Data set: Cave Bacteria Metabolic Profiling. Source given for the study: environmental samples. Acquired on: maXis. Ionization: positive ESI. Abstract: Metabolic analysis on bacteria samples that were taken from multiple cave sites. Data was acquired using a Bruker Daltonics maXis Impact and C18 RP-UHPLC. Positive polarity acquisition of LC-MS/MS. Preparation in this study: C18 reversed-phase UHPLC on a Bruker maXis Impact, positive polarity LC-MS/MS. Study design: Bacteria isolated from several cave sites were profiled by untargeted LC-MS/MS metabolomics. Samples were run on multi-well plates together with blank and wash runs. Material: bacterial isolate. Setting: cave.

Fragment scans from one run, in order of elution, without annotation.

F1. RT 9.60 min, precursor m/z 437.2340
very strong (70-100%): m/z 437.2332
weak (0-10%): m/z 184.8870	435.2176	181.1307	181.9798	434.4358	99.0817	303.7665	247.1543	136.1160	150.0235	168.8113	215.0731	151.1503	177.0475	321.8564	149.0281	196.1937

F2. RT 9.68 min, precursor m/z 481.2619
very strong (70-100%): m/z 481.2618
medium (10-30%): m/z 184.8925	172.0964
weak (0-10%): m/z 437.1706	151.1115	425.3810	158.0833	186.1844	175.0510	203.0660	419.4083	195.1344	331.1881	162.9996	191.1728	285.1751	311.1137	479.2306

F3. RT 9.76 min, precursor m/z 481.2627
very strong (70-100%): m/z 481.2599
medium (10-30%): m/z 184.8878
weak (0-10%): m/z 148.9809	172.0972	101.0583	136.0766	269.0715	271.2410	247.0871	479.2052	329.3024	221.1115	173.0983	186.1191	149.9189	391.9312	100.0715	183.0325

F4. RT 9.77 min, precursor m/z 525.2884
very strong (70-100%): m/z 525.2853
medium (10-30%): m/z 184.8901
weak (0-10%): m/z 523.2640	190.9010	472.1444	172.1037	218.9259	522.5894	253.2777	109.0953	292.9174	253.1828	285.2960	310.2447	202.9924	187.0316	135.0028	110.9699

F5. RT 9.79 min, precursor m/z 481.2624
very strong (70-100%): m/z 481.2616
medium (10-30%): m/z 272.1548
weak (0-10%): m/z 172.0949	254.1008	479.2509	184.8857	441.2972	284.8126	434.2534	249.1409	455.1903	264.0767	164.9161	438.3764	112.0382	186.1138	375.8314	311.0784

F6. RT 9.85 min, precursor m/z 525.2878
very strong (70-100%): m/z 525.2883
medium (10-30%): m/z 184.8897
weak (0-10%): m/z 523.2693	114.1331	140.0683	290.1987	127.0558	101.0703	469.3195	123.1146	363.3776	253.0816	296.1481	522.3812	127.1207	199.9059	252.8756	410.3149

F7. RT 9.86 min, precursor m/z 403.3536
very strong (70-100%): m/z 403.3544
medium (10-30%): m/z 357.0247	401.3312	355.1942	145.1242	121.1021	233.0716	386.3048	149.0197	268.1204	188.0961	190.1162	190.9085	198.9992	101.0683	115.9646	100.0537	359.1763

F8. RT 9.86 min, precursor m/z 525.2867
very strong (70-100%): m/z 525.2866
medium (10-30%): m/z 190.8975
weak (0-10%): m/z 87.0434	110.8778	399.3208	201.1813	252.8762	243.1875	307.0913	523.4229	478.3692	172.0959	290.1074	162.9945	262.1037	302.1786	275.0124	342.8616

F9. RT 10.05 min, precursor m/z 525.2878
very strong (70-100%): m/z 525.2889
medium (10-30%): m/z 95.0864	301.1474
weak (0-10%): m/z 87.0490	523.2737	163.1088	189.0132	165.9286	149.0610	366.2671	177.0000	422.2139	482.4061	146.9113	523.4178	523.4669	172.0892	265.0825

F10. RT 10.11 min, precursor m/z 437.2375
very strong (70-100%): m/z 437.2348
weak (0-10%): m/z 102.8909	274.9957	184.0936	249.1880	97.0659	123.1185	172.0962	199.0888	191.1013	269.0323	137.1407	322.2274	359.1836	409.0635	96.0852	324.3468	186.1135

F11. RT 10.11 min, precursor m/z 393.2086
very strong (70-100%): m/z 393.2094
medium (10-30%): m/z 87.0415	149.0239	211.1412	158.0833	391.1883	134.0967
weak (0-10%): m/z 309.1637	135.0559	335.1791	136.1253	254.1014	373.4229	153.0701	249.1724	358.2349	135.1160	147.1233

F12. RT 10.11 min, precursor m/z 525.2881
very strong (70-100%): m/z 525.2896
medium (10-30%): m/z 190.8996
weak (0-10%): m/z 441.7856	301.2220	523.2664	507.4870	133.1063	158.0807	120.9883	235.1762	333.3511	389.1577	274.2479	283.2147	397.3131	292.1523	375.1689	342.8135

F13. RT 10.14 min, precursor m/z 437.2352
very strong (70-100%): m/z 437.2356
medium (10-30%): m/z 435.2107
weak (0-10%): m/z 253.2207	186.1134	205.0451	246.8839	432.9744	109.0621	317.1308	98.9808	159.1146	172.0913	208.1250	309.1986	87.0526	205.1390	327.2278	108.0555

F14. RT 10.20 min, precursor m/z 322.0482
very strong (70-100%): m/z 278.0214	308.0317	260.0101	290.0197
strong (30-70%): m/z 322.0481
medium (10-30%): m/z 245.9974	215.0346	248.0110	261.0113	227.9836	230.0011	215.9864	186.0089
weak (0-10%): m/z 309.0404	279.0208	201.0159	185.0219	172.0936

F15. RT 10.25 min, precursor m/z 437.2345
very strong (70-100%): m/z 437.2320
medium (10-30%): m/z 186.1111
weak (0-10%): m/z 173.1075	185.8834	109.0663	300.1535	101.0593	290.1783	149.0318	148.9833	261.1325	420.2065	155.1479	154.9399	312.6933	137.0965	172.0941	229.1551

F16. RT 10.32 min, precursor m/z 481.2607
very strong (70-100%): m/z 481.2622
medium (10-30%): m/z 479.2517
weak (0-10%): m/z 81.0702	254.1003	87.0452	447.4250	351.3495	257.2156	437.1935	479.4851	275.1276	343.2167	197.1289	315.1950	149.0973	135.1169	249.2352	349.3626

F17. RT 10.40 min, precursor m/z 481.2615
very strong (70-100%): m/z 481.2597
medium (10-30%): m/z 88.0570	343.2263	415.3957	479.2366	437.1756	229.2905
weak (0-10%): m/z 408.3802	293.2303	159.0820	349.1396	135.1206	460.4433	461.4310	246.9776	50.0048	188.9393	79.0550

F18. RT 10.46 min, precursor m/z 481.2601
very strong (70-100%): m/z 481.2615
medium (10-30%): m/z 479.2593
weak (0-10%): m/z 398.8201	96.0891	479.4065	98.9827	137.1313	373.1809	166.1385	237.0822	253.1131	143.9602	177.0051	399.2688	90.9796	259.1703	285.1111	217.0775

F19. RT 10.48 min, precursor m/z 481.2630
very strong (70-100%): m/z 481.2598
medium (10-30%): m/z 479.2431	123.1163	119.0870	90.9739
weak (0-10%): m/z 158.9616	241.2012	180.1875	415.1242	204.0699	479.4008	242.1623	315.1909	437.1819	313.1503	177.1638	479.1280	173.1336

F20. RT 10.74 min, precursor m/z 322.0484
very strong (70-100%): m/z 308.0324	278.0217	260.0113	290.0219
strong (30-70%): m/z 322.0475	245.9964
medium (10-30%): m/z 248.0109	227.9837	230.0017	172.0981	215.0323
weak (0-10%): m/z 230.9832	186.0086	196.0379	201.0153	251.1312	216.0179	200.9792

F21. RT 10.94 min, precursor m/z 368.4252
very strong (70-100%): m/z 368.4269
medium (10-30%): m/z 162.9989	327.2311	87.0454	111.0413	257.1014	175.0302	61.9047	172.0972	106.8462	231.0975	316.0775	250.0900
weak (0-10%): m/z 213.0407	162.0116	205.0455	326.2261	147.0004

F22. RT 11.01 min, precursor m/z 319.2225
very strong (70-100%): m/z 308.0298
strong (30-70%): m/z 290.0214	278.0210	260.0124	245.9957	227.9835
medium (10-30%): m/z 248.0120	186.0064	183.0071	153.9813	201.0212	230.9859
weak (0-10%): m/z 317.1236	167.0190	229.9990	215.0351	187.1129	91.0554

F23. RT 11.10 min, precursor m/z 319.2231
very strong (70-100%): m/z 278.0220	308.0320	260.0107
strong (30-70%): m/z 290.0206	245.9953
medium (10-30%): m/z 248.0104	227.9843	230.0013	317.1202	319.2195	201.0190	215.0343	217.9970	153.9821
weak (0-10%): m/z 200.0940	230.9808	140.0047	186.0048

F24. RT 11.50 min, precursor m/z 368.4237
very strong (70-100%): m/z 368.4276
medium (10-30%): m/z 162.9962	301.1729	135.0006	327.2227	338.2251	147.0848	231.0973	126.0875	147.0029	257.1532	136.0141	282.9374	235.1429	90.9770	107.0866
weak (0-10%): m/z 116.0567	164.0011

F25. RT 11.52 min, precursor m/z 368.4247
very strong (70-100%): m/z 368.4246
medium (10-30%): m/z 162.9958	325.2151	257.1138	319.1947	182.0926	115.0759	143.0056	87.0434	320.2255
weak (0-10%): m/z 257.1553	269.9300	96.0873	307.1401	98.9631	203.0662	263.1830	301.1771

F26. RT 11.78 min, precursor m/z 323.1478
very strong (70-100%): m/z 308.0334
strong (30-70%): m/z 260.0112	278.0220	290.0224	323.1478	245.9949
medium (10-30%): m/z 248.0102	261.0091	215.0330
weak (0-10%): m/z 227.9836	291.0248	254.1011	230.0036	185.0272	215.9826	183.0116	173.1055	279.0281

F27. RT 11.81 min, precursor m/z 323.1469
very strong (70-100%): m/z 308.0324	278.0232	290.0229
strong (30-70%): m/z 260.0118	323.1456	245.9988	172.0967
medium (10-30%): m/z 227.9849	309.0310	251.1252	87.0454	248.0114	279.0265	230.0023	215.0336	184.9797	172.0243	261.0146

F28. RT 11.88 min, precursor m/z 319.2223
very strong (70-100%): m/z 260.0128	290.0221	278.0231	308.0321
strong (30-70%): m/z 248.0092	227.9875	245.9946
medium (10-30%): m/z 172.0968	215.0325	197.9744	229.9983	183.0066	215.9837	186.0076	233.0461	275.1949	191.1483	267.8863

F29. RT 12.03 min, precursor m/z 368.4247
very strong (70-100%): m/z 368.4240
strong (30-70%): m/z 162.9984
medium (10-30%): m/z 327.2275	161.0134	81.0684	187.0288	156.9979	119.0892	160.0714	68.9511	135.0051	188.9885	301.1794	194.9982	366.1907	188.1014	240.9359	176.0623

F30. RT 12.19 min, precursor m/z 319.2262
very strong (70-100%): m/z 278.0227	308.0334	260.0136
strong (30-70%): m/z 290.0215	245.9946
medium (10-30%): m/z 227.9859	230.0006	172.0985	233.0419	248.0131	215.0346	215.9872	260.9997	289.2725	254.0983	216.0248	184.9783	315.2762

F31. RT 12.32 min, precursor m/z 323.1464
very strong (70-100%): m/z 308.0328	290.0213	260.0117	278.0214
strong (30-70%): m/z 323.1447	245.9956
medium (10-30%): m/z 251.1263	227.9838	230.0030	215.0349	172.0969	248.0116	87.0425	230.9923
weak (0-10%): m/z 201.0174	186.0119	216.0310	238.8807

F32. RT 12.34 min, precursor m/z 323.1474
very strong (70-100%): m/z 308.0334	278.0220	260.0143	290.0226
strong (30-70%): m/z 323.1472	245.9980
medium (10-30%): m/z 248.0111	227.9873	215.0322	197.9791	201.0252	291.0270	230.0015	233.0485	167.0115	183.0051	230.9852
weak (0-10%): m/z 172.0958

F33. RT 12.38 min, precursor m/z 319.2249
very strong (70-100%): m/z 308.0325
strong (30-70%): m/z 260.0128	278.0222	230.0008	290.0255
medium (10-30%): m/z 245.9982	227.9862	215.0355	87.0418	186.0082	248.0128	317.1183	233.0403	172.0949	151.1266
weak (0-10%): m/z 233.0784	257.9918	201.9701

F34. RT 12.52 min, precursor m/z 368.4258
very strong (70-100%): m/z 368.4246
medium (10-30%): m/z 327.2199	167.0346	163.0025	141.9999	299.1602	176.9821	309.2279	152.0812	275.1254	184.8854	207.0376	233.0694	135.0126	298.2086
weak (0-10%): m/z 179.0109	243.1450	247.0911

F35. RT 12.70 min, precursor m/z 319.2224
very strong (70-100%): m/z 308.0323	260.0101	290.0222
strong (30-70%): m/z 278.0220	172.0982
medium (10-30%): m/z 230.0028	201.0175	248.0103	245.9939	215.0335	184.9820	197.9743	227.9799	153.0031	153.9800	230.0377	215.9877	206.0883

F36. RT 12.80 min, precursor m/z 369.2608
very strong (70-100%): m/z 369.2593
strong (30-70%): m/z 162.9973	327.2307	165.0003
medium (10-30%): m/z 301.1692	132.9871	116.9943	107.0495	100.0715	227.0266	367.2412	189.0103	321.1720	135.0001	149.0196	198.0607	321.2290	325.2172

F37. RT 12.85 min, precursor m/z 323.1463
very strong (70-100%): m/z 308.0326	260.0120	278.0216	290.0216
strong (30-70%): m/z 323.1446	245.9953
medium (10-30%): m/z 229.9995	227.9833	251.1237	215.0360	172.0971	254.1006	309.0337	201.0180	248.0112	261.8981
weak (0-10%): m/z 109.0063	186.0084

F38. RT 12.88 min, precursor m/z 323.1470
very strong (70-100%): m/z 278.0231
strong (30-70%): m/z 308.0318	260.0129	290.0230
medium (10-30%): m/z 323.1473	227.9854	245.9937	248.0109	230.0052	220.8683	215.0378	251.1219	186.0080
weak (0-10%): m/z 167.0147	261.0009	210.8858	279.0243	243.8841

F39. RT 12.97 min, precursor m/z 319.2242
very strong (70-100%): m/z 308.0331	260.0119	278.0214
strong (30-70%): m/z 248.0116	290.0204
medium (10-30%): m/z 245.9978	227.9845	215.0374	184.9842	153.9822	254.0947	109.0054	186.0105	233.1894	167.0132	215.9889	230.0000	172.1187

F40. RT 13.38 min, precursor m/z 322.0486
very strong (70-100%): m/z 308.0336	260.0122	278.0204	290.0219
strong (30-70%): m/z 245.9964
medium (10-30%): m/z 322.0522	227.9848	172.0957	186.0089	251.1268	230.0008	248.0119
weak (0-10%): m/z 215.9902	230.9893	216.0213	309.0338	198.9567	261.0156

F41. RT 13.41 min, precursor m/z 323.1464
very strong (70-100%): m/z 308.0322	278.0214	290.0210
strong (30-70%): m/z 260.0114	323.1458
medium (10-30%): m/z 245.9964	248.0110	227.9864	215.9865	87.0444	251.1239	230.0027	172.0978	230.8640
weak (0-10%): m/z 215.0368	201.0156	197.9696	290.0840

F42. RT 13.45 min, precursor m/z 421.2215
very strong (70-100%): m/z 148.9822
strong (30-70%): m/z 216.9642	421.2256	373.3120
medium (10-30%): m/z 217.0796	287.0212	197.9267	90.9746	283.0894	73.0240	245.1569	172.1205	258.9819	147.1162	149.9263	226.9430	139.0751	150.9845

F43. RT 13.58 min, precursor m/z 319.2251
very strong (70-100%): m/z 260.0110	308.0314
strong (30-70%): m/z 278.0209	290.0215
medium (10-30%): m/z 227.9843	245.9940	172.0974	184.9812	216.0175	248.0119	215.0346	153.9821	197.9729
weak (0-10%): m/z 185.0145	200.9716	309.0485	317.1174	229.9998

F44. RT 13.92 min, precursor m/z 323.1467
very strong (70-100%): m/z 308.0325	278.0220	260.0103
strong (30-70%): m/z 290.0229	323.1445
medium (10-30%): m/z 172.0990	245.9972	183.0070	248.0111	227.9849	186.0103	230.9867	171.0114	229.9993	309.0366
weak (0-10%): m/z 257.1061	260.9954	186.1149

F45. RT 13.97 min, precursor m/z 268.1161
very strong (70-100%): m/z 101.0590
strong (30-70%): m/z 186.1136	172.0946	87.0437
medium (10-30%): m/z 203.0750	210.1349	182.0983	87.0582	195.1098	151.0922	129.0558
weak (0-10%): m/z 265.1606	100.0737	186.2282	187.1407	208.0854	116.9860	173.1057
